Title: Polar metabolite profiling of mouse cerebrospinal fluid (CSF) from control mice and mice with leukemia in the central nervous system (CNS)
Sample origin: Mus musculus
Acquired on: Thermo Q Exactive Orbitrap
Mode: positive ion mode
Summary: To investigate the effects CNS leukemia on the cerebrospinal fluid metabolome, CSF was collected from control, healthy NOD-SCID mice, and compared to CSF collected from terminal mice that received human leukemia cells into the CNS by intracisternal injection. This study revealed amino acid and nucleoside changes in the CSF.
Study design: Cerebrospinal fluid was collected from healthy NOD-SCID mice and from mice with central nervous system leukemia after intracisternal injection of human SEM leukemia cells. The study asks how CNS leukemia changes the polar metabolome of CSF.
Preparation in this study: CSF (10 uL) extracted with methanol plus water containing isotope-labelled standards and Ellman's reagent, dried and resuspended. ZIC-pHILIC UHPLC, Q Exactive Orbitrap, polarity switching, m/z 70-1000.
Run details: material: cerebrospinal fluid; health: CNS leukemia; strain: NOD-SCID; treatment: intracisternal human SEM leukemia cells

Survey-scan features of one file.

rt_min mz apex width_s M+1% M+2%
11.54 189.050 2.3e5 54 - -
11.54 305.049 2.2e5 14 - -
11.54 181.046 2.1e5 6 - -
11.54 319.113 1.6e5 11 - -
11.54 96.044 1.5e5 13 - -
11.54 407.128 1.4e5 10 - -
11.57 172.060 1.9e6 16 7 -
11.57 411.123 1.4e6 14 19 -
11.57 304.161 8.3e5 13 - -
11.57 336.139 5.5e5 10 - -
11.57 206.092 3.7e5 97 - -
11.57 367.134 3.3e5 21 - -
11.57 235.092 3.2e5 40 - -
11.57 478.118 2.8e5 72 - -
11.57 207.097 2.4e5 21 - -
11.57 218.102 2.1e5 21 - -
11.57 226.080 2.0e5 329 - -
11.57 144.157 2.0e5 22 - -
11.57 363.053 1.6e5 13 - -
11.57 284.076 1.4e5 10 - -
11.57 331.076 1.3e5 8 - -
11.57 458.091 1.3e5 16 - -
11.57 356.060 1.3e5 13 - -
11.59 276.155 4.2e5 13 - -
11.59 217.045 2.3e5 13 - -
11.59 257.029 2.3e5 19 - -
11.62 358.097 3.6e5 21 - -
11.62 361.087 3.4e5 19 - -
11.62 299.071 2.0e5 6 - -
11.62 434.128 1.4e5 14 - -
11.65 448.121 1.6e5 11 - -
11.67 289.066 2.5e5 27 - -
11.67 386.070 2.1e5 26 - -
11.67 217.191 1.9e5 10 - -
11.67 301.054 1.4e5 10 - -
11.70 346.087 6.7e5 18 - -
11.70 377.071 3.2e5 19 - -
11.70 298.187 3.1e5 16 - -
11.70 386.128 3.1e5 24 - -
11.70 429.113 2.6e5 18 - -
